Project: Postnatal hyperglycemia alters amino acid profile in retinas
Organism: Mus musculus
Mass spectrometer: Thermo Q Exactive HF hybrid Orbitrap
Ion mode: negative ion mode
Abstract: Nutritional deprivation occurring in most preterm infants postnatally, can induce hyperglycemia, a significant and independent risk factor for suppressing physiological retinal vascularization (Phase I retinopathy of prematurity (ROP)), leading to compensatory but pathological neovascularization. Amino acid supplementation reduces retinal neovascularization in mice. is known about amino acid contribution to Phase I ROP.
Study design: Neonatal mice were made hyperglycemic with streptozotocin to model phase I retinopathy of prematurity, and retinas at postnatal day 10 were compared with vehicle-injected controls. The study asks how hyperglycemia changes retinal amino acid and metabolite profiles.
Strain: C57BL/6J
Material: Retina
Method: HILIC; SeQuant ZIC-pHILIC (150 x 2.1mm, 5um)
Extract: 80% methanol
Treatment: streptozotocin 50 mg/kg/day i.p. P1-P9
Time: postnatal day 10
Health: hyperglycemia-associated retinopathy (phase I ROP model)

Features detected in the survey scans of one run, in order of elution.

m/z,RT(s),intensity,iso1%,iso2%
295.033,1212,3.0e4,-,-
182.108,1213,2.1e4,-,-
205.094,1215,5.0e4,-,-
400.998,1215,1.9e4,-,-
114.935,1216,5.0e4,-,-
183.114,1216,1.8e4,-,-
106.040,1217,3.2e4,-,-
91.005,1217,2.0e4,-,-
174.101,1219,2.6e4,-,-
93.018,1220,4.8e4,-,-
96.976,1221,8.8e4,-,-
91.036,1224,1.8e4,-,-
117.928,1234,2.1e4,-,-
93.018,1235,4.5e4,-,-
118.917,1236,3.7e4,-,-
224.915,1239,5.1e4,-,-
313.931,1239,2.1e4,-,-
187.119,1240,6.8e4,-,-
91.039,1243,2.0e4,-,-
93.018,1245,4.7e4,-,-
194.939,1245,2.2e4,-,-
106.040,1247,2.2e4,-,-
98.966,1247,1.9e4,-,-
91.037,1253,1.8e4,-,-
94.996,1254,2.7e4,-,-
94.962,1254,2.6e4,-,-
93.018,1257,4.7e4,-,-
194.939,1257,2.3e4,-,-
158.934,1260,3.9e4,-,-
93.018,1263,5.0e4,-,-
94.963,1264,2.8e4,-,-
280.873,1267,1.7e4,-,-
154.946,1268,6.5e4,-,-
258.891,1268,1.9e4,-,-
264.908,1274,3.0e4,-,-
94.996,1274,1.9e4,-,-
154.946,1276,6.9e4,-,-
94.963,1278,2.5e4,-,-
194.939,1278,2.3e4,-,-
106.040,1281,2.8e4,-,-
94.996,1282,2.7e4,-,-
93.018,1283,4.8e4,-,-
134.972,1286,3.1e4,-,-
91.039,1289,2.3e4,-,-
154.946,1292,6.4e4,-,-
93.018,1297,4.0e4,-,-
94.963,1298,2.6e4,-,-
154.946,1301,6.7e4,-,-
94.996,1304,2.5e4,-,-
74.993,1314,2.0e4,-,-
98.966,1314,1.8e4,-,-
93.018,1315,4.9e4,-,-
91.039,1317,2.4e4,-,-
180.957,1323,2.2e4,-,-
93.018,1325,4.7e4,-,-
92.024,1325,3.1e4,-,-
196.935,1325,2.9e4,-,-
406.902,1325,2.6e4,-,-
254.919,1326,2.9e4,-,-
91.036,1326,1.9e4,-,-
134.960,1328,1.9e4,-,-
222.914,1330,1.1e5,-,-
94.963,1330,2.7e4,-,-
91.005,1330,1.8e4,-,-
93.018,1334,4.5e4,-,-
94.996,1336,2.7e4,-,-
91.036,1336,1.8e4,-,-
194.939,1344,2.4e4,-,-
250.947,1346,3.1e4,-,-
328.925,1346,3.0e4,-,-
94.962,1346,2.5e4,-,-
94.996,1346,2.2e4,-,-
314.886,1348,2.0e4,-,-
94.996,1351,2.5e4,-,-
98.966,1351,1.9e4,-,-
93.018,1352,5.2e4,-,-
94.996,1355,2.5e4,-,-
224.906,1357,2.9e4,-,-
94.962,1357,2.5e4,-,-
91.039,1357,2.3e4,-,-
91.005,1357,2.0e4,-,-
94.963,1361,2.6e4,-,-
94.996,1363,2.6e4,-,-
93.018,1365,4.9e4,-,-
94.996,1368,2.4e4,-,-
98.966,1370,1.9e4,-,-
94.996,1372,2.5e4,-,-
91.039,1373,2.3e4,-,-
91.036,1373,1.9e4,-,-
172.969,1375,3.9e4,-,-
194.951,1376,2.4e4,-,-
91.005,1376,1.8e4,-,-
288.887,1377,2.8e4,-,-
255.900,1379,1.9e4,-,-
235.904,1381,1.9e4,-,-
93.018,1384,4.6e4,-,-
146.965,1390,1.2e5,-,-
328.879,1391,6.7e4,-,-
264.899,1393,1.9e4,-,-
262.907,1395,7.4e4,-,-
93.018,1398,4.4e4,-,-
91.005,1401,2.0e4,-,-
93.018,1402,5.0e4,-,-
394.851,1402,4.2e4,-,-
94.997,1402,2.0e4,-,-
94.963,1404,2.3e4,-,-
93.018,1408,4.8e4,-,-
94.996,1412,2.0e4,-,-
93.000,1413,1.3e5,-,-
156.907,1415,1.2e5,20,31
160.909,1415,3.5e4,-,-
91.039,1417,2.4e4,-,-
238.913,1419,2.5e4,-,-
500.815,1419,1.9e4,-,-
106.040,1422,3.2e4,-,-
92.024,1426,3.3e4,-,-
114.935,1427,4.4e4,-,-
91.039,1429,2.4e4,-,-
94.996,1430,2.2e4,-,-
310.877,1430,1.9e4,-,-
244.905,1433,2.2e4,-,-
94.996,1434,2.4e4,-,-
370.872,1435,2.2e4,-,-
258.909,1441,2.3e4,-,-
291.895,1442,7.9e4,-,-
434.843,1442,2.7e4,-,-
94.962,1442,2.2e4,-,-
364.873,1444,5.6e4,-,-
503.824,1444,2.4e4,-,-
311.891,1445,6.1e4,-,-
397.859,1445,5.0e4,-,-
450.841,1445,3.7e4,-,-
101.003,1445,2.5e4,-,-
385.865,1445,1.9e4,39,-
344.877,1446,6.7e4,9,-
408.854,1446,2.3e4,-,-
417.855,1448,3.8e4,-,-
91.039,1448,2.7e4,-,-
353.888,1448,2.3e4,-,-
376.865,1451,1.9e4,-,-
96.976,1452,5.5e4,-,-
106.040,1452,2.8e4,-,-
101.003,1455,7.1e4,-,-
523.820,1455,1.8e4,-,-
100.966,1458,8.0e4,-,-
101.980,1458,3.8e4,-,-
91.005,1459,2.2e4,-,-
791.740,1464,4.6e4,-,-
613.800,1464,2.0e4,43,-
100.966,1465,1.1e5,-,-
930.691,1465,6.5e4,12,-
162.997,1465,6.4e4,-,-
145.006,1465,4.2e4,-,-
325.903,1465,3.6e4,-,-
732.092,1465,3.4e4,-,-
91.036,1465,2.3e4,-,-
559.814,1467,7.0e4,-,-
453.850,1467,5.5e4,-,-
93.018,1467,5.4e4,-,-
654.788,1467,4.4e4,-,-
579.810,1467,4.0e4,-,-
789.405,1467,3.5e4,-,-
950.686,1467,2.2e4,-,-
409.886,1467,1.9e4,-,-
101.003,1468,1.4e5,-,-
145.978,1468,8.4e4,-,-
632.793,1468,5.6e4,-,-
367.894,1468,3.4e4,-,-
473.859,1468,3.0e4,-,-
590.815,1468,2.7e4,-,-
101.023,1468,2.1e4,-,-
824.726,1469,1.5e5,10,-
738.757,1469,6.4e4,-,-
188.985,1469,3.8e4,-,-
877.708,1469,2.6e4,39,-
185.012,1469,2.6e4,-,-
80.023,1469,1.9e4,-,-
601.806,1469,1.8e4,-,-
813.735,1469,1.8e4,-,-
803.069,1469,1.7e4,-,-
718.761,1471,1.1e5,12,-
389.877,1471,7.4e4,12,-
771.744,1471,5.5e4,-,-
431.868,1471,5.1e4,-,-
401.369,1471,4.3e4,-,-
754.083,1471,4.2e4,-,-
683.440,1471,4.2e4,-,-
526.841,1471,2.8e4,-,-
983.672,1471,2.3e4,-,-
610.823,1471,2.3e4,-,-
895.368,1471,2.1e4,-,-
160.964,1471,1.9e4,-,-
143.990,1471,1.8e4,-,-
312.914,1472,1.7e5,5,-
440.886,1472,1.1e5,-,-
378.886,1472,1.1e5,-,-
685.775,1472,8.8e4,-,-
665.779,1472,8.8e4,-,-
546.825,1472,8.2e4,10,-
336.894,1472,6.2e4,-,-
